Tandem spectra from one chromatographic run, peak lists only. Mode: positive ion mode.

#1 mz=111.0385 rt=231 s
Abundant: m/z 87.0096 / 90.5235 / 96.5090 / 98.5120 / 99.0131 / 108.5379
Less abundant: m/z 100.3867

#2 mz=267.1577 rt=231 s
Abundant: m/z 99.0467 / 111.0427 / 131.9703 / 135.0829 / 141.0531 / 147.1126 / 187.0217 / 195.1138 / 207.0825 / 236.1033 / 245.0448 / 267.1555
Less abundant: m/z 193.1583 / 203.1421 / 231.1263 / 249.1102 / 249.1455 / 251.1097

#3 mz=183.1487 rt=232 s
Abundant: m/z 107.0673 / 123.0574 / 125.9856 / 139.0722 / 156.1402 / 159.9653 / 180.0174 / 183.1466
Less abundant: m/z 97.8986 / 109.1052 / 112.9552 / 119.0830 / 139.1097 / 141.9589 / 147.1188 / 156.0714 / 165.1189 / 167.1054

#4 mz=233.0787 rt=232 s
Abundant: m/z 233.0800
Less abundant: m/z 159.0708 / 159.1185 / 164.9869 / 190.0736 / 197.1001 / 197.1121 / 197.1175 / 197.1508 / 211.9686 / 215.1246
Low abundance: m/z 217.0727

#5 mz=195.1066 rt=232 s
Abundant: m/z 176.9808 / 183.0521 / 195.1091
Less abundant: m/z 137.8745 / 139.0746 / 149.0711 / 165.0737 / 177.1642 / 181.0538

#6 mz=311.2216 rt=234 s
Abundant: m/z 93.0698 / 105.0711 / 111.0784 / 131.0835 / 145.1003 / 147.1159 / 165.0992 / 167.0694 / 169.1225 / 175.1510 / 176.1522 / 193.1474 / 202.0641 / 211.1676 / 253.0383 / 291.0977 / 293.2085 / 311.2249

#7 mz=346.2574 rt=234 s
Abundant: m/z 99.0463 / 101.0811 / 103.0796 / 123.0817 / 125.0968 / 133.0115 / 169.1520 / 183.1050 / 189.0910 / 211.1664 / 257.1851 / 273.1589 / 275.2097 / 293.2064 / 309.2048 / 311.2201 / 314.1850 / 346.2620

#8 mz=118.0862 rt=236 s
Abundant: m/z 118.0862
Less abundant: m/z 113.9609

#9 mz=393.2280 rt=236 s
Abundant: m/z 103.0533 / 109.0615 / 119.0851 / 127.1104 / 149.0395 / 149.0589 / 150.0216 / 151.0435 / 159.0783 / 183.0951 / 209.1732 / 251.1853 / 275.1337 / 277.2184 / 293.2145 / 357.2155 / 391.2075 / 393.2299

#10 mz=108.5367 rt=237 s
Abundant: m/z 96.0077 / 98.5134
Less abundant: m/z 98.5310

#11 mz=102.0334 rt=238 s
Abundant: m/z 84.9598 / 95.9805 / 97.0272 / 100.0305

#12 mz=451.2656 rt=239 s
Abundant: m/z 107.0887 / 122.0407 / 125.0947 / 155.1118 / 166.0945 / 181.0379 / 183.1034 / 190.1258 / 245.1345 / 248.0981 / 261.1055 / 276.1683 / 294.2233 / 335.1807 / 339.9985 / 449.2124 / 449.2604 / 451.2688

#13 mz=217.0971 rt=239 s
Abundant: m/z 93.0698 / 155.0153 / 155.1391 / 157.1587 / 165.0228 / 174.9512 / 181.0834 / 199.1136 / 200.0770 / 201.1666 / 217.0996
Less abundant: m/z 155.0326

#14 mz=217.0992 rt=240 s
Abundant: m/z 97.0606 / 102.0629 / 115.1057 / 121.0982 / 167.0670 / 181.1369 / 201.1131
Less abundant: m/z 196.0789

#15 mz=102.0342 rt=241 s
Abundant: m/z 88.0228 / 97.0267 / 100.0326

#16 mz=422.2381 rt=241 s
Abundant: m/z 102.0669 / 123.0823 / 141.9283 / 169.0850 / 171.1021 / 199.0463 / 199.0968 / 227.1242 / 243.1232 / 245.1400 / 275.1572 / 293.2080 / 302.1461 / 369.1898 / 375.0779 / 386.2363 / 387.2031 / 420.2511

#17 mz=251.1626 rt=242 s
Abundant: m/z 251.1600
Less abundant: m/z 109.0637 / 110.1042 / 117.0934 / 121.0654 / 173.1363 / 175.0774 / 189.1895 / 231.0329 / 233.1589

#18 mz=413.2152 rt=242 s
Abundant: m/z 413.2120
Less abundant: m/z 107.0811 / 132.0389 / 143.0744 / 147.1116 / 159.1110 / 171.1046 / 208.0995 / 213.1048 / 239.0604 / 275.1472 / 315.1514 / 317.1804 / 340.2294 / 361.2034 / 393.2100 / 397.2133 / 402.1455

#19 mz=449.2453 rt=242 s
Abundant: m/z 123.0773 / 127.1082 / 167.0695 / 187.1171 / 192.1320 / 195.1029 / 208.0679 / 225.1126 / 251.1589 / 277.0961 / 280.1223 / 333.1987 / 339.1155 / 349.2502 / 397.2213 / 414.1981 / 431.2258 / 447.2365

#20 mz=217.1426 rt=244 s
Abundant: m/z 99.0408 / 113.0947 / 133.0620 / 139.0769 / 173.0840 / 183.1054 / 191.2072 / 201.1468
Less abundant: m/z 186.8180

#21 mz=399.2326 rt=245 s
Abundant: m/z 97.1036 / 109.0678 / 119.0483 / 134.0775 / 137.0967 / 143.1124 / 151.0779 / 155.1192 / 175.0379 / 181.0806 / 183.1490 / 223.0948 / 279.2313 / 283.1114 / 353.1581 / 365.1931 / 375.1624 / 397.2569

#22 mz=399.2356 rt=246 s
Abundant: m/z 149.0566 / 149.0954 / 153.1005 / 169.1625 / 179.1064 / 182.1227 / 183.1383 / 187.0980 / 213.1715 / 229.1422 / 260.1106 / 263.1621 / 275.2098 / 295.1788 / 339.1961 / 369.1148 / 384.1995 / 399.2366

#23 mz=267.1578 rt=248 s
Abundant: m/z 90.9721 / 97.0625 / 115.0715 / 121.0281 / 149.0905 / 149.1318 / 155.1068 / 181.1180 / 191.1067 / 231.1416 / 236.0057 / 249.1457 / 251.1634 / 257.1213 / 259.3095 / 267.1552
Less abundant: m/z 228.7841 / 253.7598

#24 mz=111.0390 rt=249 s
Abundant: m/z 78.0006 / 95.8928 / 96.0077

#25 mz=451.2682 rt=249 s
Abundant: m/z 93.0717 / 121.0981 / 131.0516 / 154.8765 / 271.1593 / 283.1113 / 293.2043 / 294.1003 / 335.1870 / 372.9131 / 397.2448 / 413.2529 / 414.2367 / 449.2585 / 449.2994 / 449.3689 / 451.2680
Less abundant: m/z 372.9514

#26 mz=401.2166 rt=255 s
Abundant: m/z 99.0799 / 109.1010 / 116.0609 / 125.0994 / 171.1357 / 175.0947 / 175.1141 / 193.1224 / 213.1133 / 222.1278 / 241.1550 / 285.1990 / 345.1900 / 348.1511 / 369.1413 / 379.1194 / 399.2349 / 401.2225

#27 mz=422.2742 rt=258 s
Abundant: m/z 125.0975 / 245.1382 / 387.2391
Less abundant: m/z 99.0530 / 143.1099 / 167.1155 / 171.1011 / 172.1076 / 189.1117 / 199.1423 / 217.1439 / 227.1310 / 237.1521 / 246.1479 / 369.2308 / 388.2429 / 405.2404 / 422.2689

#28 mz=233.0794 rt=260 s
Abundant: m/z 82.0262 / 97.0624 / 129.0858 / 139.0721 / 141.1145 / 155.0695 / 196.1342 / 199.1245 / 200.0710 / 216.1626 / 217.1516 / 233.0772
Less abundant: m/z 115.9367 / 197.1239

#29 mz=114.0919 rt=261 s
Abundant: m/z 114.0914
Less abundant: m/z 113.0353 / 113.9566 / 114.0545

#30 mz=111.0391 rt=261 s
Abundant: m/z 87.0003 / 90.5251 / 92.9393 / 98.5118 / 99.0110 / 99.5304
Less abundant: m/z 102.1551

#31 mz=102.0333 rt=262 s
Abundant: m/z 79.0188 / 88.0242 / 97.0271

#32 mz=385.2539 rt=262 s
Abundant: m/z 111.0846 / 139.0744 / 143.1075 / 169.1002 / 185.0964 / 201.1353 / 207.1339 / 225.1123 / 244.8705 / 249.0536 / 331.1959 / 349.2022 / 365.2859 / 367.1022 / 369.2362 / 370.1348 / 383.2487 / 385.2548

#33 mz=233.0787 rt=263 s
Abundant: m/z 101.0710 / 116.0823 / 153.0904 / 163.0264 / 173.0916 / 175.0798 / 187.0760 / 201.1015 / 209.0984 / 211.0866 / 224.1082 / 233.0796
Less abundant: m/z 197.1126

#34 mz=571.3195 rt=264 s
Abundant: m/z 131.0879 / 137.0609 / 149.0928 / 157.0612 / 162.0987 / 169.1235 / 186.1391 / 201.1297 / 225.0825 / 240.0663 / 267.1856 / 283.0676 / 290.1858 / 295.1476 / 301.1823 / 371.2115 / 388.6892 / 571.3163

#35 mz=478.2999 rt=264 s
Abundant: m/z 101.0610 / 133.0686 / 140.0491 / 148.0025 / 149.1365 / 167.0718 / 227.0672 / 233.1131 / 247.1748 / 277.1454 / 283.0944 / 302.0972 / 441.3223 / 443.2649 / 443.3307 / 444.2756 / 459.2710 / 468.1365

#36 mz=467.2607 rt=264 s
Abundant: m/z 99.0447 / 109.0968 / 123.0427 / 123.0859 / 163.2118 / 191.1014 / 217.0871 / 239.1185 / 245.0696 / 247.0717 / 252.8831 / 257.1562 / 259.1589 / 307.1560 / 443.1576 / 447.2346 / 465.2084 / 465.2749

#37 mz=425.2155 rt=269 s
Abundant: m/z 425.2184
Less abundant: m/z 95.0866 / 111.0427 / 139.0769 / 163.1484 / 181.9966 / 193.0534 / 193.1169 / 199.1022 / 199.1471 / 245.1383 / 293.1601 / 384.2382 / 386.2242 / 390.2745 / 393.2570 / 407.2361 / 423.2447

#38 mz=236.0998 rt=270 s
Abundant: m/z 194.9861 / 208.9634 / 217.9580 / 220.1235 / 223.0917 / 227.0553

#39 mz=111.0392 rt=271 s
Abundant: m/z 79.0194 / 87.0047 / 88.0232 / 99.0152 / 100.0349 / 101.0270 / 107.0096
Less abundant: m/z 96.0116

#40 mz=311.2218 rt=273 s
Abundant: m/z 95.0517 / 97.0977 / 101.0590 / 109.1009 / 127.1126 / 133.0612 / 155.1120 / 173.0995 / 181.1206 / 206.1052 / 211.1357 / 217.1578 / 218.1605 / 231.1444 / 250.2316 / 255.1073 / 293.2143 / 297.1474

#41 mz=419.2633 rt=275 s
Abundant: m/z 110.1041 / 111.0784 / 135.1176 / 155.0919 / 157.0912 / 171.1443 / 181.0511 / 183.0978 / 185.1208 / 213.1163 / 240.0726 / 259.1508 / 268.1876 / 383.2435 / 383.2802 / 385.2120 / 401.2489 / 402.2505

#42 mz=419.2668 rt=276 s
Abundant: m/z 81.0693 / 99.0823 / 106.0760 / 109.0657 / 149.0953 / 157.0862 / 167.1027 / 169.0925 / 191.1412 / 204.1009 / 213.0959 / 214.1157 / 259.0790 / 318.1545 / 359.1531 / 385.2168 / 387.2335 / 417.2174

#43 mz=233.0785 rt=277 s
Abundant: m/z 138.0635 / 153.0241 / 168.9219 / 229.0787 / 231.1142 / 233.0790
Less abundant: m/z 173.0838 / 221.0860

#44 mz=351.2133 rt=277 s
Abundant: m/z 185.0802 / 193.1224 / 197.1406 / 201.0902 / 207.1425 / 267.9108 / 271.1026 / 275.0974 / 289.1235 / 297.2587 / 304.9442 / 308.1114 / 311.0916 / 320.0045 / 335.1826 / 335.2167 / 349.1904 / 351.2113

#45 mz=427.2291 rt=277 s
Abundant: m/z 99.0467 / 125.0589 / 125.1051 / 183.0681 / 217.1546 / 227.1331 / 245.1444 / 251.1254 / 358.0951 / 380.7040 / 383.1321 / 409.2845 / 411.2414 / 411.3059 / 417.1605 / 425.1689 / 425.2537 / 427.2342

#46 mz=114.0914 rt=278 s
Abundant: m/z 114.0910
Low abundance: m/z 109.9581

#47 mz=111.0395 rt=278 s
Abundant: m/z 79.0169 / 88.0215 / 91.0289 / 99.0118

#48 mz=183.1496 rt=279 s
Abundant: m/z 97.9733 / 119.0872 / 141.9596 / 151.0630 / 154.9903 / 155.0670 / 156.1368 / 159.9684 / 165.0889 / 167.1128 / 177.9859

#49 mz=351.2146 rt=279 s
Abundant: m/z 212.1190 / 230.0908 / 297.1147 / 351.2195
Less abundant: m/z 83.0539 / 135.0436 / 136.1153 / 167.1515 / 187.1277 / 188.0998 / 207.1310 / 209.8781 / 216.1216 / 281.8949 / 293.0816 / 333.0110 / 335.2821 / 349.2089

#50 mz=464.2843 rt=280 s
Abundant: m/z 97.1036 / 131.0857 / 165.0941 / 173.0760 / 199.1442 / 203.1259 / 206.0682 / 228.1380 / 245.1421 / 253.1381 / 259.1544 / 263.1426 / 305.1317 / 342.1312 / 421.2415 / 427.2169 / 429.2445 / 461.2459

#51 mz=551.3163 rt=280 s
Abundant: m/z 93.0717 / 102.0668 / 114.1010 / 123.1169 / 211.0982 / 227.1219 / 257.1436 / 268.1094 / 281.1312 / 291.1620 / 353.1841 / 363.0971 / 415.2441 / 424.1940 / 439.2493 / 500.3379 / 549.3086 / 551.3167

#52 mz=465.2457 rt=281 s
Abundant: m/z 133.0656 / 246.1446 / 297.1385 / 465.2430
Less abundant: m/z 98.1367 / 134.0685 / 159.1034 / 209.1157 / 225.1154 / 227.1122 / 274.1948 / 279.1258 / 288.0766 / 299.7317 / 307.1840 / 365.8790 / 401.2009 / 429.1828

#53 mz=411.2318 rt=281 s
Abundant: m/z 93.0717 / 96.0584 / 156.9766 / 166.0508 / 184.0486 / 193.1141 / 195.0972 / 209.1186 / 251.9957 / 309.0264 / 332.1084 / 346.0844 / 351.0801 / 389.1559 / 391.2411 / 392.2563 / 409.2213 / 411.2322

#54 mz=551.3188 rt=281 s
Abundant: m/z 111.0427 / 227.1212 / 253.1457 / 267.1728 / 272.1806 / 273.1424 / 283.1480 / 299.2776 / 351.2100 / 369.2711 / 375.1930 / 401.1133 / 427.1430 / 517.3193 / 548.2852 / 548.3270 / 549.3085 / 551.3149

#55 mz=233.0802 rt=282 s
Abundant: m/z 156.0787 / 169.0821 / 173.0864 / 173.1283 / 201.1057 / 211.0635 / 218.0930 / 221.1125 / 225.0914 / 233.0790

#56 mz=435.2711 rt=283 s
Abundant: m/z 137.0609 / 165.0940 / 173.0602 / 209.0783 / 219.9818 / 223.1213 / 227.1234 / 230.1434 / 243.1594 / 259.1333 / 270.1476 / 328.2071 / 339.0383 / 380.2386 / 399.2300 / 403.2061 / 433.2604 / 435.2769

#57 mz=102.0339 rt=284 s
Abundant: m/z 79.0213 / 88.0206 / 88.5238 / 90.5251 / 97.5331 / 99.5320

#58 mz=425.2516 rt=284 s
Abundant: m/z 117.0890 / 145.0978 / 153.0610 / 160.0778 / 165.0894 / 239.1340 / 240.2323 / 282.1219 / 289.0593 / 291.1349 / 294.1070 / 307.1143 / 325.2033 / 371.1645 / 386.8846 / 401.1053 / 423.3008 / 425.2478

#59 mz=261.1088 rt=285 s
Abundant: m/z 95.0478 / 121.0608 / 122.0691 / 123.1190 / 132.0479 / 170.0555 / 213.1568 / 217.0754 / 227.1661 / 232.1186 / 233.0979 / 238.0285 / 241.1024 / 259.1269 / 261.1103
Less abundant: m/z 155.0645 / 224.1738 / 227.2410

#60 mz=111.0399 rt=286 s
Abundant: m/z 86.9985 / 97.0291 / 100.0324 / 106.0330

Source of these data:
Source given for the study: Homo sapiens
Instrument: maXis
Preparation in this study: Skin swabs extracted and analysed by untargeted LC-MS/MS on a maXis QTOF instrument.
Data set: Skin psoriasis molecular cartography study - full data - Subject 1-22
